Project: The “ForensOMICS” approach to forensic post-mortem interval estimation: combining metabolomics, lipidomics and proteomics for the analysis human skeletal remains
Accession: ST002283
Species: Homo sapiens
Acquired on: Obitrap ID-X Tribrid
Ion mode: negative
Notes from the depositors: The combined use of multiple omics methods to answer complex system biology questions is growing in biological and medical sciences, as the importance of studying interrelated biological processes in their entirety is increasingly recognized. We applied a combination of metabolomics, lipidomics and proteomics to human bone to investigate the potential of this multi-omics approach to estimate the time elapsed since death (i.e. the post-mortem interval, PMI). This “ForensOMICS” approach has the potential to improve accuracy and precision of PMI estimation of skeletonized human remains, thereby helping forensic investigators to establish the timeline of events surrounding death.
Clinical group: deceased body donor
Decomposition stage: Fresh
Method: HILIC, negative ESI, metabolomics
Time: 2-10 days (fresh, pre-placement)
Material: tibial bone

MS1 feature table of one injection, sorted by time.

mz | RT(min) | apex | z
783.559 | 8.02 | 6.7e4 | 1
538.517 | 8.02 | 4.6e4 | -
823.624 | 8.02 | 3.9e4 | -
652.511 | 8.03 | 1.6e5 | 1
769.544 | 8.03 | 1.1e5 | -
809.611 | 8.03 | 7.3e4 | -
873.677 | 8.04 | 1.1e5 | -
623.534 | 8.04 | 9.6e4 | -
916.654 | 8.04 | 8.8e4 | -
880.615 | 8.04 | 5.6e4 | -
571.495 | 8.04 | 4.2e4 | -
803.562 | 8.05 | 2.0e5 | 1
764.609 | 8.05 | 1.5e5 | -
851.621 | 8.05 | 1.1e5 | -
560.347 | 8.05 | 5.9e4 | -
926.655 | 8.05 | 5.3e4 | -
1034.792 | 8.05 | 5.2e4 | -
950.659 | 8.05 | 5.2e4 | -
877.552 | 8.05 | 4.6e4 | -
754.548 | 8.05 | 4.4e4 | -
693.566 | 8.05 | 4.1e4 | -
816.609 | 8.06 | 1.6e5 | 1
769.581 | 8.06 | 1.4e5 | -
994.688 | 8.06 | 8.5e4 | -
679.549 | 8.06 | 8.0e4 | 1
903.690 | 8.06 | 7.5e4 | 1
750.540 | 8.06 | 6.0e4 | -
1027.760 | 8.06 | 4.1e4 | -
802.625 | 8.07 | 2.3e5 | -
1009.790 | 8.07 | 8.3e4 | -
1150.742 | 8.07 | 5.6e4 | -
1055.734 | 8.07 | 4.9e4 | -
531.371 | 8.07 | 3.9e4 | -
933.662 | 8.07 | 2.3e5 | 1
1027.703 | 8.07 | 1.6e5 | -
1035.803 | 8.07 | 1.5e5 | -
445.258 | 8.07 | 1.4e5 | -
591.461 | 8.07 | 5.8e4 | -
810.648 | 8.07 | 5.5e4 | -
765.614 | 8.07 | 4.6e4 | -
